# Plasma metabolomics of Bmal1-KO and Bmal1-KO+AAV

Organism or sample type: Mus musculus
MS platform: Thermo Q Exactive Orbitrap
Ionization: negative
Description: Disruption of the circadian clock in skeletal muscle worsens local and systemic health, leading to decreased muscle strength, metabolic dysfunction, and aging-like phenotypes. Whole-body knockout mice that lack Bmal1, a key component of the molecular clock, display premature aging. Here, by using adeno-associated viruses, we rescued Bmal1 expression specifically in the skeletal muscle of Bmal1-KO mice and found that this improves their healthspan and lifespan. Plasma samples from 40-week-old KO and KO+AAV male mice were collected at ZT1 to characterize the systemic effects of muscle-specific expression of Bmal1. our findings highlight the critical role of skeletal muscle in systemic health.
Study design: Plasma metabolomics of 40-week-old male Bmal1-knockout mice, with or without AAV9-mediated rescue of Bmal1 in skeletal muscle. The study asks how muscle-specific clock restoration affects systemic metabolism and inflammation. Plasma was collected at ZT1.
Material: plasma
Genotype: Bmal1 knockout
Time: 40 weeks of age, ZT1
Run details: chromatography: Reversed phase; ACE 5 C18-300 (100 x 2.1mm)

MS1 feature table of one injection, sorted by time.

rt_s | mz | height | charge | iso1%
721 | 248.960 | 3.0e5 | - | -
721 | 377.200 | 1.5e5 | 1 | 21
721 | 249.077 | 2.2e5 | 1 | 16
723 | 102.956 | 1.6e5 | - | -
723 | 239.165 | 2.5e5 | 1 | 17
724 | 305.082 | 1.3e5 | 1 | 20
726 | 242.943 | 1.4e5 | - | -
726 | 384.935 | 9.4e4 | 1 | 9
726 | 411.322 | 2.4e5 | 1 | 26
726 | 401.293 | 1.1e5 | 1 | 29
727 | 316.947 | 1.7e5 | - | -
727 | 265.144 | 5.5e5 | 1 | 16
727 | 333.132 | 2.5e5 | 1 | 19
729 | 279.158 | 2.1e5 | 1 | 17
730 | 201.149 | 3.1e5 | 1 | 13
731 | 255.160 | 1.4e5 | 1 | 16
731 | 243.196 | 1.3e5 | 1 | 16
731 | 281.137 | 3.1e5 | 1 | 16
732 | 251.129 | 2.2e5 | 1 | 14
733 | 431.171 | 1.1e5 | 1 | 26
733 | 313.238 | 1.4e5 | 1 | 18
735 | 177.092 | 2.0e5 | 1 | 11
735 | 199.134 | 1.4e5 | 1 | 12
735 | 241.181 | 1.6e5 | 1 | 14
735 | 295.118 | 1.2e5 | 1 | 18
736 | 361.163 | 2.9e5 | 1 | 21
736 | 236.142 | 2.4e5 | - | -
736 | 395.243 | 1.1e5 | 1 | 26
736 | 236.105 | 1.0e5 | 1 | 16
736 | 273.207 | 1.0e5 | 1 | 15
737 | 385.223 | 2.8e5 | 1 | 21
737 | 267.160 | 1.1e5 | - | -
739 | 269.176 | 9.2e4 | 1 | 20
739 | 239.165 | 3.5e5 | 1 | 15
739 | 309.170 | 4.9e5 | 1 | 18
739 | 237.149 | 4.0e5 | 1 | 16
740 | 347.111 | 3.9e5 | 1 | 17
740 | 364.102 | 9.2e4 | 1 | 17
740 | 243.196 | 3.6e5 | 1 | 15
740 | 401.119 | 1.0e5 | 1 | 19
740 | 333.132 | 5.3e5 | 1 | 17
740 | 350.122 | 1.5e5 | 1 | 18
740 | 140.986 | 9.4e4 | - | -
741 | 207.139 | 3.5e5 | 1 | 15
741 | 377.158 | 1.1e5 | 1 | 22
742 | 241.181 | 1.3e5 | 1 | 14
744 | 381.226 | 1.9e5 | 1 | 23
745 | 215.165 | 3.8e5 | 1 | 13
748 | 536.299 | 1.7e5 | 1 | 29
748 | 239.165 | 1.4e5 | 1 | 16
749 | 265.108 | 2.1e5 | 1 | 17
749 | 267.196 | 1.0e5 | 1 | 17
750 | 500.278 | 1.9e5 | 1 | 31
751 | 687.276 | 1.5e5 | 1 | 35
751 | 309.170 | 9.7e4 | 1 | 24
751 | 241.181 | 1.3e5 | 1 | 16
751 | 431.184 | 2.7e5 | 1 | 24
752 | 437.291 | 1.7e5 | 1 | 28
752 | 391.285 | 4.0e5 | 1 | 27
752 | 512.299 | 2.9e5 | 1 | 27
753 | 333.132 | 1.8e5 | 1 | 19
753 | 643.288 | 1.2e5 | 1 | 35
753 | 474.262 | 3.6e5 | 1 | 25
754 | 313.238 | 5.3e5 | 1 | 22
756 | 498.262 | 1.8e5 | 1 | 26
756 | 129.976 | 1.5e5 | - | -
757 | 271.191 | 7.9e5 | 1 | 15
757 | 663.276 | 1.9e5 | 1 | 32
757 | 277.108 | 2.2e5 | 1 | 16
758 | 239.165 | 1.0e5 | 1 | 16
759 | 687.276 | 4.2e5 | 1 | 35
759 | 309.170 | 1.3e5 | 1 | 22
759 | 215.165 | 1.8e5 | 1 | 14
759 | 283.191 | 1.2e5 | 1 | 17
760 | 161.097 | 1.1e5 | 1 | 13
760 | 643.288 | 4.4e5 | 1 | 32
760 | 488.238 | 1.8e5 | 1 | 29
760 | 464.276 | 1.4e5 | 1 | 27
761 | 437.240 | 2.1e5 | 1 | 27
761 | 785.473 | 1.2e5 | 1 | 44
761 | 241.181 | 1.1e5 | 1 | 15
761 | 185.118 | 9.2e4 | - | -
761 | 227.165 | 1.1e5 | - | -
761 | 586.314 | 4.1e5 | 1 | 33
762 | 329.176 | 9.8e4 | 1 | 23
762 | 542.250 | 1.1e5 | 1 | 30
762 | 524.278 | 4.6e5 | 1 | 30
763 | 580.286 | 2.1e5 | 1 | 28
763 | 269.212 | 1.3e5 | 1 | 20
763 | 191.108 | 7.8e5 | 1 | 13
764 | 498.262 | 5.1e5 | 1 | 26
764 | 361.238 | 9.5e4 | 1 | 27
764 | 500.278 | 2.1e5 | 1 | 29
765 | 380.257 | 1.2e5 | 1 | 21
765 | 195.139 | 1.0e5 | 1 | 15
765 | 307.116 | 1.6e5 | 1 | 15
765 | 544.268 | 1.1e5 | 1 | 33
767 | 621.304 | 1.2e5 | 1 | 30
768 | 630.302 | 3.2e5 | 1 | 30
768 | 283.152 | 1.6e5 | 1 | 16
768 | 311.186 | 2.3e5 | 1 | 22
769 | 654.302 | 1.7e5 | 1 | 34
770 | 450.262 | 3.1e5 | 1 | 25
770 | 267.196 | 1.8e5 | 1 | 16
771 | 556.325 | 5.4e5 | 1 | 27
771 | 269.212 | 1.4e5 | 1 | 17
771 | 550.315 | 1.6e5 | 1 | 30
772 | 307.152 | 3.9e5 | 1 | 17
772 | 524.278 | 2.9e5 | 1 | 31
772 | 193.035 | 1.1e5 | - | -
773 | 522.262 | 1.4e5 | 1 | 33
773 | 500.278 | 1.4e5 | 1 | 28
774 | 544.268 | 5.1e5 | 1 | 30
774 | 361.163 | 4.1e5 | 1 | 19
774 | 568.267 | 2.0e5 | 1 | 32
774 | 315.254 | 3.4e5 | 1 | 20
775 | 213.149 | 1.5e5 | 1 | 12
775 | 536.299 | 1.7e5 | 1 | 28
776 | 313.078 | 3.6e5 | 1 | 26
776 | 621.304 | 3.2e5 | 1 | 31
777 | 571.288 | 1.7e5 | 1 | 29
777 | 674.289 | 1.2e5 | 1 | 29
777 | 606.302 | 5.9e5 | 1 | 29
777 | 528.285 | 1.4e5 | 1 | 27
778 | 610.314 | 3.1e5 | 1 | 33
778 | 457.332 | 3.7e5 | 1 | 32
778 | 503.338 | 1.6e5 | 1 | 39
779 | 163.113 | 1.5e5 | 1 | 13
780 | 544.265 | 4.4e5 | 1 | 26
781 | 568.265 | 4.8e5 | 1 | 28
781 | 249.149 | 2.2e5 | 1 | 14
782 | 526.316 | 1.8e5 | 1 | 32
782 | 269.212 | 1.8e5 | 1 | 17
782 | 145.087 | 9.6e4 | - | -
782 | 592.265 | 5.9e5 | 1 | 31
783 | 660.252 | 9.8e4 | 1 | 31
783 | 229.181 | 7.2e5 | 1 | 14
783 | 213.149 | 1.5e5 | 1 | 13
783 | 174.002 | 1.1e5 | - | -
784 | 249.113 | 9.1e4 | 1 | 19
784 | 263.165 | 3.8e5 | 1 | 18
785 | 285.207 | 6.8e5 | 1 | 18
785 | 315.254 | 7.2e5 | 1 | 23
786 | 201.038 | 1.0e5 | - | -
786 | 157.012 | 7.1e5 | 1 | 5
786 | 700.305 | 1.5e5 | 1 | 36
787 | 608.356 | 9.8e4 | - | -
787 | 554.301 | 3.9e5 | 1 | 29
787 | 295.155 | 1.0e5 | 1 | 24
788 | 504.306 | 4.6e5 | 1 | 32
788 | 578.301 | 1.0e5 | 1 | 37
788 | 656.317 | 3.3e5 | 1 | 36
788 | 293.212 | 1.8e5 | 1 | 24
788 | 528.307 | 1.2e5 | 1 | 32
788 | 597.304 | 2.4e5 | 1 | 28
788 | 243.196 | 1.6e5 | - | -
789 | 995.610 | 3.7e5 | 1 | 53
790 | 953.563 | 2.5e5 | 1 | 51
790 | 555.271 | 1.2e5 | - | -
790 | 544.265 | 8.1e5 | 1 | 25
790 | 592.265 | 4.8e5 | - | -
790 | 977.562 | 4.3e5 | 1 | 55
791 | 568.265 | 7.2e5 | 1 | 30
791 | 415.212 | 3.9e5 | 1 | 28
791 | 593.268 | 1.6e5 | 1 | 20
791 | 265.181 | 1.0e5 | 1 | 29
791 | 531.272 | 1.4e5 | 1 | 26
791 | 295.227 | 1.9e5 | 1 | 22
792 | 229.181 | 2.7e5 | 1 | 14
792 | 802.559 | 2.5e5 | 1 | 48
792 | 830.591 | 2.0e5 | 1 | 50
792 | 129.976 | 9.2e4 | - | -
793 | 507.273 | 5.2e5 | 1 | 28
793 | 271.228 | 2.8e5 | 1 | 19
793 | 248.960 | 1.9e5 | 1 | 6
793 | 190.928 | 1.7e5 | - | -
793 | 804.574 | 1.4e5 | - | -
793 | 594.303 | 1.2e5 | 1 | 33
793 | 180.973 | 2.2e5 | - | -
793 | 528.320 | 1.3e5 | - | -
793 | 201.038 | 9.5e4 | - | -
794 | 157.012 | 6.4e5 | 1 | 4
794 | 241.181 | 4.5e5 | 1 | 14
794 | 431.168 | 1.1e5 | 1 | 23
794 | 748.305 | 9.7e4 | - | -
794 | 363.181 | 4.3e5 | - | -
794 | 602.302 | 2.4e5 | 1 | 32
794 | 656.316 | 5.3e5 | 1 | 33
794 | 309.168 | 1.1e5 | - | -
794 | 552.305 | 3.1e5 | 1 | 35
795 | 578.301 | 1.7e5 | 1 | 34
795 | 364.184 | 1.1e5 | - | -
795 | 528.305 | 3.5e5 | - | -
795 | 526.288 | 2.0e5 | 1 | 40
796 | 565.728 | 1.0e5 | - | -
796 | 277.108 | 1.6e5 | - | -
796 | 321.174 | 1.4e5 | - | -
797 | 293.176 | 2.4e5 | - | -
797 | 505.308 | 3.8e5 | 1 | 19
797 | 608.356 | 1.4e5 | 1 | 38
